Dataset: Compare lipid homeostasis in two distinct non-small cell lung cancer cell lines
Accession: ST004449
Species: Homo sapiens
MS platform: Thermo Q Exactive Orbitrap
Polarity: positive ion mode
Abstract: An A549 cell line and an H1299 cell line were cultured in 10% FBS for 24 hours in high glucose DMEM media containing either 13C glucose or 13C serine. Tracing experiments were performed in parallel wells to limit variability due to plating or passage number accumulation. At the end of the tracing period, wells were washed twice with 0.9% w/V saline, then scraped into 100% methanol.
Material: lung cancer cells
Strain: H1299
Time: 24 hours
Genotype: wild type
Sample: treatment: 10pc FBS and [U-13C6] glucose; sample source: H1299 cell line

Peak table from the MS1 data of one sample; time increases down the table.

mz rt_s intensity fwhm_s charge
585.5369 699 1.1e6 6 -
594.5668 699 1.1e6 6 1
596.5735 699 8.1e5 6 -
848.5770 699 7.1e5 5 1
602.5937 699 7.0e5 6 1
855.5701 699 7.0e5 6 1
582.5267 699 6.9e5 6 -
599.5836 699 5.7e5 6 -
687.5434 699 5.1e5 6 1
865.6032 699 4.7e5 6 1
869.6169 699 3.4e5 7 1
863.5972 699 3.4e5 6 1
590.5536 700 3.0e6 6 1
586.5402 700 2.3e6 6 -
589.5502 700 2.0e6 6 -
584.5335 700 1.4e6 6 -
860.5251 700 1.2e6 6 1
575.5033 700 1.2e6 14 1
838.5433 700 1.1e6 6 1
598.5802 700 8.6e5 6 -
549.4877 700 8.5e5 6 1
870.5584 700 7.8e5 6 1
583.5301 700 6.4e5 6 -
852.5900 700 6.1e5 5 1
597.5769 700 5.7e5 6 -
846.5701 700 5.6e5 5 1
868.5519 700 5.6e5 6 1
874.5720 700 5.4e5 6 1
577.5101 700 4.7e5 6 -
844.5631 700 3.5e5 5 -
845.5660 700 3.3e5 6 -
878.5859 700 3.1e5 6 1
866.5452 700 4.3e5 6 1
717.5542 701 1.1e6 5 1
786.5731 703 1.4e6 6 1
791.5286 703 6.1e5 6 1
626.5133 704 4.1e5 6 1
608.4650 704 6.1e5 6 1
686.1823 704 5.6e5 7 1
881.5152 705 1.1e6 6 1
884.5252 705 8.9e5 6 1
894.5583 705 4.9e5 5 1
608.5334 706 8.7e5 5 -
870.5717 706 4.8e5 6 1
889.6026 706 4.4e5 5 1
892.5518 706 4.1e5 5 1
868.5649 706 3.6e5 5 -
605.5233 706 3.5e5 5 -
602.5134 706 3.1e6 5 1
612.5467 706 1.5e6 5 1
610.5401 706 1.4e6 5 -
859.5336 706 1.3e6 5 1
614.5534 706 1.1e6 5 1
862.5439 706 1.1e6 6 1
611.5434 706 1.0e6 6 -
609.5367 706 8.7e5 5 -
876.5599 706 8.6e5 5 1
879.5699 706 8.0e5 5 1
616.5601 706 6.5e5 5 1
607.5301 706 6.2e5 5 -
872.5775 706 5.7e5 5 1
606.5267 706 4.2e5 6 -
887.5969 706 3.6e5 6 1
869.5680 706 3.4e5 5 -
764.5255 706 3.3e5 12 1
891.5487 706 3.2e5 5 -
750.5643 707 6.5e5 6 1
687.4108 707 5.0e5 6 2
801.5524 707 2.3e6 6 1
893.6750 707 2.3e6 5 1
1206.7531 707 1.2e6 6 1
875.6646 707 5.5e5 6 1
780.5384 707 4.2e5 7 -
603.8796 707 3.8e5 5 2
1184.7714 708 1.7e6 6 1
634.4801 708 7.0e5 7 -
731.6220 708 4.8e5 5 1
594.8743 708 4.0e5 5 2
763.5221 708 7.1e5 12 -
872.6557 708 6.1e5 10 1
639.4969 708 4.7e5 7 -
637.4903 708 4.3e5 7 -
641.5035 708 4.1e5 7 -
636.4868 708 4.0e5 7 -
808.5122 708 3.4e5 9 -
760.5120 709 1.1e6 13 1
640.5003 709 4.3e5 7 -
643.5103 709 3.0e5 8 1
697.5247 710 2.0e6 5 1
699.6232 710 4.8e5 6 1
638.4935 710 4.7e5 7 -
679.5564 710 2.5e6 6 1
691.5963 710 1.4e6 6 1
695.6098 710 1.1e6 7 1
705.5517 710 5.5e5 5 1
709.5648 710 3.4e5 5 1
703.5446 710 3.1e5 4 1
566.5130 711 5.5e5 7 1
623.4120 711 3.7e5 6 2
934.5412 711 3.6e5 5 1
